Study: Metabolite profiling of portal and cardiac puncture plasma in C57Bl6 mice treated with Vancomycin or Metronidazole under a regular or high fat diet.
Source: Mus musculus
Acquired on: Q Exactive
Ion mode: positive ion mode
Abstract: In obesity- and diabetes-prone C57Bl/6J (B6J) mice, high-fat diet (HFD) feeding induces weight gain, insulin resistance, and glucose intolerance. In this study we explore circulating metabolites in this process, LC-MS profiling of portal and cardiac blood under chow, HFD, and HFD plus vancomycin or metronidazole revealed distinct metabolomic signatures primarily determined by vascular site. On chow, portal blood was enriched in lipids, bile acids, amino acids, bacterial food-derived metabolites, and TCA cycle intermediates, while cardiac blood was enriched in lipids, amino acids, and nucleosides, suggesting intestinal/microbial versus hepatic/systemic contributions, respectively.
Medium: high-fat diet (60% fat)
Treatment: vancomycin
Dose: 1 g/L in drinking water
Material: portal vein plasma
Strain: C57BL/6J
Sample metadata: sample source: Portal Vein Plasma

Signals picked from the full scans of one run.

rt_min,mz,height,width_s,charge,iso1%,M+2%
1.66,662.406,2.7e6,3,1,40,9
1.66,376.267,7.7e5,3,1,30,-
1.66,362.251,6.5e5,7,-,-,-
1.66,264.052,3.7e5,3,-,-,-
1.66,578.256,3.3e5,4,-,-,-
1.66,184.096,2.6e5,3,-,-,-
1.66,495.291,2.4e5,3,-,-,-
1.66,327.230,2.2e5,4,-,-,-
1.66,285.219,2.1e5,3,-,-,-
1.66,648.390,1.6e6,3,1,33,9
1.66,460.296,5.3e5,1,-,-,-
1.66,487.324,5.1e5,3,-,-,-
1.66,734.463,5.1e5,4,1,45,-
1.66,562.356,5.0e5,5,1,36,-
1.66,442.168,4.0e5,3,-,-,-
1.66,674.406,3.5e5,4,1,34,-
1.66,460.323,3.1e5,7,-,-,-
1.66,781.464,3.1e5,3,-,-,-
1.66,660.391,2.9e5,4,-,-,-
1.66,481.275,2.9e5,2,-,-,-
1.66,251.199,2.6e5,6,-,-,-
1.66,667.361,2.4e5,3,1,43,-
1.66,681.376,2.0e5,4,-,-,-
1.66,426.282,1.9e5,3,-,-,-
1.66,250.036,1.9e5,2,-,-,-
1.67,473.308,2.7e6,3,1,21,-
1.67,559.380,9.3e5,3,1,38,-
1.67,590.422,7.4e5,4,-,-,-
1.67,455.297,7.2e5,3,1,27,-
1.67,223.987,5.0e5,5,-,-,-
1.67,541.370,3.9e5,4,-,-,-
1.67,581.362,2.6e5,2,-,-,-
1.67,734.271,1.9e5,3,-,-,-
1.67,666.614,1.8e6,4,1,47,12
1.67,634.375,1.4e6,3,1,38,-
1.67,415.279,2.1e5,3,-,-,-
1.67,301.214,2.8e5,6,-,-,-
1.67,614.239,2.6e5,2,-,-,-
1.67,385.344,2.4e5,3,-,-,-
1.67,285.092,2.4e5,4,-,-,-
